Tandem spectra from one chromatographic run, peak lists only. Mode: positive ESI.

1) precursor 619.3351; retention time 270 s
{"mz": [120.0806, 217.1347, 219.1498, 227.1011, 247.1436, 269.9379, 287.9475, 289.9429, 290.9258, 291.9396, 326.1702, 329.9583, 331.9543, 351.2034, 351.9606, 353.9539, 393.9708, 395.9666, 413.9757, 415.9712, 455.9862, 457.9832, 475.9930, 477.9873, 478.9736, 540.0058, 541.0059, 558.0152],
 "int": [79, 47, 103, 42, 68, 36, 33, 59, 39, 32, 34, 42, 121, 33, 78, 60, 210, 53, 128, 150, 197, 54, 244, 416, 35, 999, 85, 359]}

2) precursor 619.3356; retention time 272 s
{"mz": [120.0803, 219.1483, 227.1029, 247.1434, 269.9372, 289.9428, 290.9267, 291.9373, 329.9580, 331.9536, 333.9500, 351.9587, 353.9558, 373.9637, 391.9723, 393.9692, 395.9637, 413.9762, 415.9730, 455.9872, 457.9803, 475.9934, 477.9893, 478.9824, 540.0058, 541.0099, 558.0161, 559.0196],
 "int": [49, 58, 35, 35, 51, 72, 54, 47, 38, 103, 34, 74, 69, 39, 33, 213, 40, 148, 131, 205, 59, 222, 436, 42, 999, 93, 366, 33]}

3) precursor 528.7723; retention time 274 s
{"mz": [130.9993, 145.0497, 161.1331, 255.2106, 416.3518, 457.2054, 457.7122, 462.7575, 519.7673, 520.2604, 520.7618, 528.7711],
 "int": [24, 39, 62, 33, 44, 85, 44, 25, 130, 92, 51, 999]}

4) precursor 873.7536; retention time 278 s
{"mz": [70.0666, 129.1010, 141.1018, 159.0913, 169.0965, 183.1484, 184.1539, 188.0701, 189.0748, 205.0972, 211.1434, 212.1025, 256.1281, 318.1817, 408.1992, 415.2338, 416.2366, 462.2393, 465.2194, 513.7484, 534.2214, 556.2945, 605.2573, 606.2588, 647.2984, 690.3457, 718.3415, 719.3411],
 "int": [111, 81, 84, 211, 97, 634, 114, 999, 89, 570, 504, 258, 94, 198, 116, 959, 274, 97, 124, 109, 248, 101, 274, 94, 112, 194, 585, 233]}

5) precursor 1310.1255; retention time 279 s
{"mz": [183.1499, 211.1432, 212.1019, 256.1292, 318.1810, 375.2019, 403.1972, 415.2343, 416.2366, 419.1939, 490.2286, 534.2195, 546.2734, 587.2449, 605.2564, 606.2598, 647.3041, 690.3442, 691.3489, 700.3278, 718.3396, 719.3436, 720.3477, 929.4374, 1102.5126, 1103.0073, 1139.5760, 1310.1227],
 "int": [69, 114, 45, 43, 49, 42, 49, 459, 154, 44, 59, 92, 82, 48, 245, 68, 67, 107, 53, 53, 402, 155, 43, 70, 61, 53, 39, 999]}

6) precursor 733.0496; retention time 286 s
{"mz": [130.9999, 149.0091, 377.0163, 602.0154, 622.0290, 623.0297, 644.0145],
 "int": [560, 262, 569, 170, 999, 255, 790]}

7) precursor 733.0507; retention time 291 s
{"mz": [86.0988, 131.0015, 149.0101, 167.0259, 169.1331, 183.1481, 197.1280, 198.1308, 211.1428, 231.1714, 310.2105, 367.2332, 377.0173, 441.2995, 461.2697, 510.7962, 559.3257, 559.8349, 615.8771, 616.3722, 622.0273, 623.0166, 623.0466, 644.0130, 672.4160, 672.9156, 730.9543, 731.4561],
 "int": [133, 329, 174, 94, 999, 191, 730, 87, 185, 194, 100, 92, 409, 129, 100, 192, 221, 210, 390, 264, 507, 84, 113, 324, 300, 109, 566, 387]}

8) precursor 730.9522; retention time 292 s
{"mz": [70.0672, 86.0972, 130.9996, 149.0115, 169.1331, 170.1342, 183.1494, 197.1271, 198.1311, 211.1451, 231.1695, 310.2127, 324.2274, 367.2366, 441.3057, 461.2718, 510.8053, 511.3019, 559.3276, 559.8324, 560.3284, 615.8709, 616.3757, 622.0287, 644.0128, 672.4138, 672.9095, 730.9520],
 "int": [131, 90, 99, 133, 999, 115, 110, 593, 92, 130, 220, 146, 91, 122, 116, 90, 247, 141, 217, 206, 78, 282, 238, 391, 92, 203, 159, 376]}

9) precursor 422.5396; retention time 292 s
{"mz": [98.9743, 112.9922, 131.0016, 149.0115, 151.0303],
 "int": [147, 132, 999, 367, 123]}

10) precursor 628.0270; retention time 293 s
{"mz": [70.0662, 86.0978, 118.0903, 136.0750, 137.0791, 169.1334, 181.0975, 183.1487, 197.1286, 202.0860, 209.0909, 231.1714, 240.0968, 258.0762, 258.1075, 264.1351, 275.1019, 292.1289, 293.1358, 326.1665, 336.2038, 404.1478, 421.1738, 510.7998, 615.8697, 617.2906, 622.0261, 625.0356],
 "int": [169, 240, 105, 999, 128, 391, 603, 104, 298, 87, 77, 392, 79, 97, 175, 121, 279, 828, 140, 77, 143, 106, 354, 103, 95, 109, 92, 195]}

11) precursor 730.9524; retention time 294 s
{"mz": [131.0009, 149.0116, 169.1344, 183.1480, 197.1289, 211.1443, 341.8095, 377.0162, 602.0242, 615.8704, 622.0286, 644.0136, 730.9493],
 "int": [607, 157, 720, 185, 232, 140, 162, 434, 191, 196, 999, 432, 297]}

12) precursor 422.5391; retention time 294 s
{"mz": [112.9960, 131.0017, 149.0108, 307.4919, 317.4922, 338.4972],
 "int": [171, 999, 353, 117, 116, 102]}

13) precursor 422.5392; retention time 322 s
{"mz": [98.9759, 112.9902, 131.0020, 149.0110, 167.0195],
 "int": [155, 151, 999, 481, 165]}

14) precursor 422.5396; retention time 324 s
{"mz": [131.0031, 149.0116, 297.4865, 376.5130, 393.9691],
 "int": [999, 322, 158, 120, 120]}

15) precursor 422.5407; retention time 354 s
{"mz": [112.9911, 131.0012, 149.0101, 331.9495, 393.9753],
 "int": [203, 999, 620, 213, 182]}

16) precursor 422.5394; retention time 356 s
{"mz": [112.9902, 131.0015, 149.0111, 151.0158, 167.0212, 393.9663],
 "int": [253, 999, 426, 114, 149, 167]}

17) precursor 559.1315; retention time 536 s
{"mz": [559.1302, 559.4235],
 "int": [999, 129]}

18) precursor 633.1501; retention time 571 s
{"mz": [223.0602, 224.0640, 225.0593, 287.0074, 299.0743, 301.0564, 355.0708, 356.0706, 357.0690, 358.0711, 359.0267, 633.1509],
 "int": [29, 22, 21, 20, 20, 26, 29, 38, 42, 30, 19, 999]}

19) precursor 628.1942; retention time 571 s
{"mz": [149.0422, 207.0275, 223.0632, 224.0635, 225.0426, 267.0018, 281.0484, 282.0511, 285.0111, 286.0132, 287.0010, 297.0777, 299.0623, 300.0643, 301.0575, 341.0167, 355.0709, 356.0688, 357.0677, 359.0281, 360.0272, 371.1001, 373.0964, 625.0378],
 "int": [61, 79, 353, 124, 145, 157, 131, 87, 229, 70, 60, 69, 290, 88, 55, 58, 999, 342, 233, 193, 67, 151, 71, 94]}

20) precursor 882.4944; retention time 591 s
{"mz": [104.1086, 135.1164, 283.0174, 303.9819, 305.9798, 306.9827, 307.9771, 597.4892, 599.4976, 879.7449, 880.4805, 880.7457, 882.4940],
 "int": [36, 32, 101, 37, 999, 118, 34, 58, 53, 112, 116, 90, 286]}

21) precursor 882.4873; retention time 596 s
{"mz": [283.0176, 283.9900, 303.9858, 305.9810, 306.9813, 307.9825, 597.4894, 599.5040, 879.7493, 880.4783, 880.7560, 882.4925],
 "int": [90, 34, 87, 999, 156, 103, 44, 44, 229, 89, 148, 438]}

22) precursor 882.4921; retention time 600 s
{"mz": [283.0210, 303.9897, 305.9801, 306.9818, 307.9879, 577.5235, 597.4876, 600.4916, 879.7434, 880.4859, 880.7479, 882.4924],
 "int": [65, 94, 999, 233, 46, 35, 93, 36, 217, 138, 171, 340]}

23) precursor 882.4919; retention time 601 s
{"mz": [283.0164, 303.9881, 305.9807, 306.9795, 307.9807, 577.5217, 597.4856, 598.4811, 599.4751, 613.4989, 615.4980, 879.7457, 880.4999, 880.7480, 882.4932],
 "int": [83, 56, 999, 107, 58, 37, 83, 33, 34, 30, 30, 171, 58, 152, 365]}

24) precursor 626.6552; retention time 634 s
{"mz": [190.9012, 394.9731, 395.9763, 416.9755, 476.9941, 478.0005, 541.0096, 542.0097, 559.0215, 560.0239, 622.0234, 623.0316, 624.0340, 625.0405],
 "int": [126, 60, 31, 46, 33, 44, 116, 83, 44, 42, 59, 999, 756, 68]}

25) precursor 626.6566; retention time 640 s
{"mz": [190.9033, 331.9542, 393.9693, 456.9899, 478.9922, 540.0049, 541.0084, 542.0120, 559.0269, 622.0365, 623.0342, 624.0336, 625.0354],
 "int": [75, 38, 30, 32, 55, 56, 155, 33, 65, 52, 999, 539, 92]}

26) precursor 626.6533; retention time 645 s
{"mz": [190.9001, 290.9233, 395.9786, 456.9902, 457.9911, 475.9937, 476.9952, 477.9898, 478.9960, 540.0170, 541.0103, 542.0076, 558.0165, 559.0215, 560.0237, 623.0330, 624.0333, 625.0148],
 "int": [116, 55, 59, 62, 51, 69, 51, 74, 61, 59, 158, 106, 42, 55, 58, 999, 774, 57]}

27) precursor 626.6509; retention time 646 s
{"mz": [190.9006, 331.9573, 413.9768, 456.9926, 477.0020, 477.9883, 478.9941, 540.0071, 541.0076, 542.0128, 559.0248, 622.0292, 623.0320, 624.0331, 625.0417],
 "int": [150, 47, 61, 72, 65, 49, 92, 57, 105, 115, 56, 63, 999, 628, 102]}

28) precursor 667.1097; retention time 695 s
{"mz": [651.4378, 651.7697, 652.1075, 667.1068],
 "int": [53, 107, 59, 999]}

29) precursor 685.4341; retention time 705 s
{"mz": [685.2625, 685.4351],
 "int": [18, 999]}

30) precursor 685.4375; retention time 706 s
{"mz": [671.1161, 685.4368],
 "int": [6, 999]}

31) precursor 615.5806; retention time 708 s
{"mz": [615.5150, 615.5812],
 "int": [32, 999]}

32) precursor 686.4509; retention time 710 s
{"mz": [671.1201, 686.4484],
 "int": [51, 999]}

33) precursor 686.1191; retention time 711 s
{"mz": [615.5782, 670.7891, 671.4496, 686.1202],
 "int": [78, 151, 82, 999]}

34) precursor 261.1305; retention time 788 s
{"mz": [121.9657, 123.9632, 131.9613, 133.9594, 138.9904, 139.9767, 144.9822, 149.9700, 177.0087, 179.0036, 181.0029, 183.0010, 187.0042, 187.9949, 189.0000, 190.9990],
 "int": [999, 87, 948, 42, 46, 184, 261, 53, 299, 116, 548, 50, 170, 42, 68, 387]}

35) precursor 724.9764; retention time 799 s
{"mz": [582.0219, 602.0250, 637.9497, 681.9512, 683.9517, 701.9614, 702.9625, 703.9594, 704.9634, 711.9582, 712.9568, 713.9542, 724.9717],
 "int": [88, 68, 26, 94, 53, 999, 160, 484, 51, 323, 43, 135, 63]}

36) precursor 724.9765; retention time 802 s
{"mz": [230.8866, 248.8989, 582.0201, 602.0241, 637.9418, 663.9530, 681.9586, 682.9587, 683.9505, 701.9617, 702.9651, 703.9602, 704.9633, 711.9565, 712.9575, 713.9481, 724.9763],
 "int": [20, 23, 69, 76, 27, 21, 111, 24, 47, 999, 149, 407, 49, 220, 38, 78, 53]}

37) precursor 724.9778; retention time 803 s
{"mz": [121.9670, 582.0123, 602.0193, 622.0347, 637.9460, 639.9394, 681.9534, 682.9602, 683.9570, 701.9610, 702.9656, 703.9612, 704.9556, 711.9551, 712.9630, 713.9533, 724.9763],
 "int": [23, 72, 56, 29, 31, 26, 124, 25, 62, 999, 186, 415, 39, 330, 36, 116, 79]}

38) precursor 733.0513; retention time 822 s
{"mz": [131.0044, 149.0091, 377.0209, 622.0287, 640.9962, 644.0076, 645.0146],
 "int": [132, 145, 221, 999, 75, 537, 111]}

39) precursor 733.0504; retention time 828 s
{"mz": [115.0355, 131.0027, 149.0147, 377.0177, 602.0272, 622.0272, 623.0239, 644.0104, 645.0141],
 "int": [191, 380, 268, 430, 109, 999, 115, 961, 193]}

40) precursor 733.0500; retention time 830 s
{"mz": [131.0025, 149.0101, 377.0171, 602.0284, 622.0275, 623.0273, 644.0133, 645.0168],
 "int": [296, 176, 214, 89, 999, 111, 675, 101]}

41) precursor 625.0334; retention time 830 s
{"mz": [393.9695, 475.9933, 477.9889, 540.0059, 558.0175, 622.0289, 623.0314],
 "int": [24, 25, 43, 111, 38, 999, 186]}

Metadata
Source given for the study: food metagenome
MS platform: maXis
Method: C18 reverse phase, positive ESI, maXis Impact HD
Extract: ethanol-water
Material: food
Data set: GFOP - Food - Plate1-26;28
Tags: Food, Global FoodOmics, GFOP, Beverage
